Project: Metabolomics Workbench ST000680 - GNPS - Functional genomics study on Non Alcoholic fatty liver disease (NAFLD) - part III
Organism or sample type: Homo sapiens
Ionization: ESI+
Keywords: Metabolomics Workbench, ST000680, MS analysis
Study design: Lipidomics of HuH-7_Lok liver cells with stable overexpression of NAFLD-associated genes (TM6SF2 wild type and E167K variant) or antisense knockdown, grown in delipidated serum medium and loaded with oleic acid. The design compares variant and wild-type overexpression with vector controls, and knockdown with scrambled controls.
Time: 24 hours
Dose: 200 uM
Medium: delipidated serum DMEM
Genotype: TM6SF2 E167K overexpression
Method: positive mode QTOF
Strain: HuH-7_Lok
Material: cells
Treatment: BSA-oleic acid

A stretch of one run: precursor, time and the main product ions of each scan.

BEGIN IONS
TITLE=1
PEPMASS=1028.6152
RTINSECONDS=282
509.1811 44
565.2524 75
621.3100 999
638.3347 428
1028.6143 140
END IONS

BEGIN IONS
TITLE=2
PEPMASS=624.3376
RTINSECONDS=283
223.0520 113
224.0556 117
225.0520 41
271.2049 65
272.2112 87
273.2127 133
279.1149 87
280.1197 106
281.1197 105
282.1170 62
327.2017 51
335.1812 124
336.1823 137
337.1805 96
338.1848 43
398.0658 43
399.0581 52
435.1555 46
454.1258 86
455.1265 208
456.1295 231
510.1844 170
511.1928 694
512.1945 999
567.2510 376
568.2554 942
END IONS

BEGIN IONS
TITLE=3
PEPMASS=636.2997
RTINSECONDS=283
184.0733 411
337.1633 173
339.2892 87
495.4261 412
495.4439 832
509.1751 160
509.1886 53
619.2812 176
619.3013 235
619.4269 117
621.3128 999
END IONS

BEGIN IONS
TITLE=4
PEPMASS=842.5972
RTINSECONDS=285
184.0739 111
221.1611 6
359.2546 11
361.2550 5
407.2684 6
457.2263 31
458.2310 17
505.2260 34
506.2466 40
621.3016 7
644.3123 8
782.4705 9
783.4677 11
784.5723 7
808.5559 8
808.5985 27
824.5128 7
824.5714 95
824.6240 10
825.6222 10
842.5847 999
END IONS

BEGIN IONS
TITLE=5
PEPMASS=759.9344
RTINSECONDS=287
138.0552 117
168.0652 105
184.0735 267
204.0875 193
236.1605 65
256.0821 63
262.1776 69
264.2690 368
274.0926 522
276.1930 90
292.1033 311
366.1382 463
454.1518 162
502.4941 148
520.5060 550
538.5125 80
600.5051 72
601.5244 87
605.3733 82
614.3743 56
643.2810 72
657.2315 424
657.2631 71
682.5511 90
719.2629 66
742.5436 142
750.9210 154
759.9317 999
END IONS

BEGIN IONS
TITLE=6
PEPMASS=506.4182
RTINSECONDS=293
88.1125 528
321.1137 28
321.1238 28
377.1729 37
377.1966 33
433.2625 78
471.2369 55
489.3008 198
489.3294 45
506.4180 999
END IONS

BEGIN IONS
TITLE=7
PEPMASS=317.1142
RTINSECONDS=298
59.0640 51
190.1023 25
256.9435 29
256.9612 130
257.9630 43
282.2462 81
299.1626 21
317.1165 999
END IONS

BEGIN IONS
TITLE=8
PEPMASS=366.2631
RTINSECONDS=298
88.1135 999
366.2632 288
END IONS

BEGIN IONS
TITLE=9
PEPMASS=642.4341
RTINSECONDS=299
105.0708 116
309.2380 39
385.2964 42
453.3579 48
505.3565 79
519.3441 38
625.3397 238
625.3898 163
625.4140 916
625.4612 70
642.4435 999
END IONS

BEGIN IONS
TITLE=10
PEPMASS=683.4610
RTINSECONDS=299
59.0631 29
293.2173 11
301.1492 36
413.2558 18
495.3913 19
510.1682 34
623.2883 8
623.3169 59
624.3892 32
624.4630 5
683.4686 999
END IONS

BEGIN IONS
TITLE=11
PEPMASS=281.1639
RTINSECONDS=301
121.0291 45
149.0232 570
150.0265 797
151.0289 999
205.0872 46
206.0887 77
207.0926 160
END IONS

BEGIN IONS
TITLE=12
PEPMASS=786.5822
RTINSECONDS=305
184.0722 195
728.5195 884
786.5870 999
END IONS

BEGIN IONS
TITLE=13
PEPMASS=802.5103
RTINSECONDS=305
184.0724 892
339.2910 50
744.5082 63
784.5781 901
802.5128 999
END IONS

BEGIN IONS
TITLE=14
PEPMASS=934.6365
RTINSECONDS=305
415.1748 34
471.2365 51
527.2977 84
563.2273 22
581.2346 42
583.3640 9
619.2836 21
637.2963 71
639.4297 7
675.3505 46
693.3591 113
731.4141 71
749.4235 172
787.4589 11
805.4799 54
805.5256 9
843.5387 12
861.5438 23
876.6058 11
917.5814 9
931.6423 8
934.6357 999
END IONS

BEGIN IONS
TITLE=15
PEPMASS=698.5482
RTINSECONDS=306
514.4583 110
515.4599 522
638.4485 129
639.4540 999
END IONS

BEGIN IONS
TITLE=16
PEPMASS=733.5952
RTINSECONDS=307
184.0725 268
675.5404 999
END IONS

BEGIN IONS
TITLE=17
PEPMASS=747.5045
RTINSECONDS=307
184.0722 329
301.1331 47
311.2573 750
339.2880 999
562.4831 171
562.5189 64
688.4639 50
697.5391 81
703.5156 46
729.5178 78
745.1544 42
END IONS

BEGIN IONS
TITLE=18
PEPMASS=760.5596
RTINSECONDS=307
184.0728 198
702.5055 999
760.5701 700
END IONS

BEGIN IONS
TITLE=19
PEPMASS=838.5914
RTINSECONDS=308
339.2886 999
385.2733 789
649.5172 44
803.5217 110
821.5316 350
END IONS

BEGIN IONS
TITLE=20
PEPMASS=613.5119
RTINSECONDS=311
59.0631 101
223.0929 25
281.0520 17
301.1374 8
301.1533 14
335.1261 189
335.1387 62
595.4672 14
613.5154 999
END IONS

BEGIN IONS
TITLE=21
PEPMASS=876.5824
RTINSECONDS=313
377.3047 48
577.5176 68
599.5027 999
859.5303 187
876.5778 644
END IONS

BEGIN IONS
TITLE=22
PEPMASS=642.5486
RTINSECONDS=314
59.0626 158
275.0730 109
331.1317 400
357.2805 83
369.2186 84
387.1898 600
387.2157 107
625.4201 999
625.4638 82
END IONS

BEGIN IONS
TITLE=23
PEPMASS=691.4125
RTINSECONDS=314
184.0725 475
185.0757 87
301.1404 258
413.2650 999
691.4197 281
END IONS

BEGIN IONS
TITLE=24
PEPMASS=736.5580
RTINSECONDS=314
184.0731 176
551.4944 95
678.5062 999
736.5502 503
END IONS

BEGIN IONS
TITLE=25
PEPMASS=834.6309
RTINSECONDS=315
184.0725 102
649.5186 407
776.5751 999
END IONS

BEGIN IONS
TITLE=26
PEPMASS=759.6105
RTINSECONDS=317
184.0723 244
574.4925 83
640.4705 43
699.5251 67
699.5592 40
701.5562 999
END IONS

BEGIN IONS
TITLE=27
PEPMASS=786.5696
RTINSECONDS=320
184.0729 157
601.5087 113
645.5504 54
728.5211 999
786.5709 688
END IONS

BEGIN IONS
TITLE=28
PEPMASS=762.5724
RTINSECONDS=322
184.0733 152
704.5236 999
762.5750 275
END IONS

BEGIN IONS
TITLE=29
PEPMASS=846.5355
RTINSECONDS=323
146.0300 87
184.0712 770
476.2411 57
476.2612 85
532.2614 120
603.5285 779
623.5010 65
701.5294 104
701.5461 69
704.4876 69
704.5239 433
726.4898 176
728.5296 821
759.4057 108
760.4621 252
786.4507 73
786.5087 999
787.5356 183
788.5499 73
788.6051 458
801.4914 296
801.5317 180
802.5270 314
828.6031 301
829.4785 75
829.5075 612
829.5298 94
829.5602 188
END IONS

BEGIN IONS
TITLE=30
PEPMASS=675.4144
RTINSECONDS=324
184.0715 788
657.5285 55
675.4206 999
END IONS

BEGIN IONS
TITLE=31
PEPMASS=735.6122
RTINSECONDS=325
184.0728 259
549.4846 95
550.4875 999
677.5562 920
END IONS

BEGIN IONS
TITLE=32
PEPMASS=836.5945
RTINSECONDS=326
184.0726 113
494.4936 139
512.5032 282
650.5196 73
651.5268 373
778.5371 999
END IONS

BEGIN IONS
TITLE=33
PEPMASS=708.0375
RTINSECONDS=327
184.0731 749
185.0752 146
186.0761 155
528.4776 118
652.4647 221
667.4218 89
689.5593 500
704.5231 999
END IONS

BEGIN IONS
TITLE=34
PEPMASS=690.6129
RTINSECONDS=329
184.0727 999
185.0756 258
672.5500 71
END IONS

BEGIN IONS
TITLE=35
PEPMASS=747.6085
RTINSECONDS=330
184.0726 235
575.5037 132
689.5567 999
730.5337 44
747.5984 233
END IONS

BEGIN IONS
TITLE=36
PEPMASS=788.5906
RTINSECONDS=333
184.0731 138
730.5376 999
788.5920 234
END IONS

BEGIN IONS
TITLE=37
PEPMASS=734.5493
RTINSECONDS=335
184.0722 108
185.0757 39
186.0769 39
187.0813 11
549.4852 149
734.5516 999
END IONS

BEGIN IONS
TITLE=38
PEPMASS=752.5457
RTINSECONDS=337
146.9815 96
184.0728 51
547.4709 189
563.5007 266
569.4539 800
693.4466 999
END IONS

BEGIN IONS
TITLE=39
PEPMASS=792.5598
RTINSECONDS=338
184.0734 68
339.2897 999
757.5361 74
775.5490 245
792.5601 540
END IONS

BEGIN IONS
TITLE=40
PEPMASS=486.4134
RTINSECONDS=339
57.0730 66
71.0883 95
85.1025 54
101.0245 50
155.1798 47
169.1939 62
183.2110 83
199.0967 165
253.2886 350
353.3067 415
469.3867 999
486.4190 911
END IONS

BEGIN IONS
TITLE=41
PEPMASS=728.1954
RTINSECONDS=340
184.0730 999
185.0737 41
666.4812 53
703.5609 74
720.5715 40
725.5533 158
END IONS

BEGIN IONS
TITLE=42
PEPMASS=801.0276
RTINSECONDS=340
219.1748 999
784.5206 203
END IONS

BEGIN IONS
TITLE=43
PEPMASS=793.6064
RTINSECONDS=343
184.0731 131
339.2899 999
340.2937 957
604.5364 57
758.5445 132
776.5538 438
END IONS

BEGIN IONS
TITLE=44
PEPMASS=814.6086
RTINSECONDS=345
184.0723 115
756.5508 999
814.6028 290
END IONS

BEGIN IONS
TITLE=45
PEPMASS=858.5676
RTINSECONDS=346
184.0727 565
185.0704 34
339.3053 32
577.4956 42
578.5196 23
579.5274 28
579.5472 93
580.5200 56
581.5288 93
671.4354 105
671.4620 50
673.5051 60
700.4473 133
716.4404 46
728.4796 62
730.5592 52
756.5677 48
757.5392 32
757.5599 443
758.5518 48
800.5596 65
800.5967 65
858.5585 999
END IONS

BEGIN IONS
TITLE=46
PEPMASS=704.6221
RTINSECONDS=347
125.0001 97
184.0728 999
184.9620 40
185.0753 471
686.5665 204
702.3304 89
END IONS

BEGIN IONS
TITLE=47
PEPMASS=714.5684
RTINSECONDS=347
184.0737 335
542.4966 190
573.4867 856
666.4799 323
703.5734 999
END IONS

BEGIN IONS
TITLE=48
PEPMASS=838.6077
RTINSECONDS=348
184.0727 86
578.5190 48
653.5417 93
780.5523 999
838.5967 264
END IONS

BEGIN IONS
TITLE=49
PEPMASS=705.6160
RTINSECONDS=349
124.9999 46
184.0732 999
185.0762 523
186.0777 256
687.5708 100
703.3279 49
END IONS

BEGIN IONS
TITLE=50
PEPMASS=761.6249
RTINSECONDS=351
184.0728 266
576.5067 70
703.5734 999
END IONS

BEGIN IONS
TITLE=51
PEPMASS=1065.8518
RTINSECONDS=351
184.0722 147
542.4960 80
666.4666 67
666.5043 156
703.5757 999
704.5740 65
706.5338 173
707.5422 151
725.5572 703
1065.8461 639
END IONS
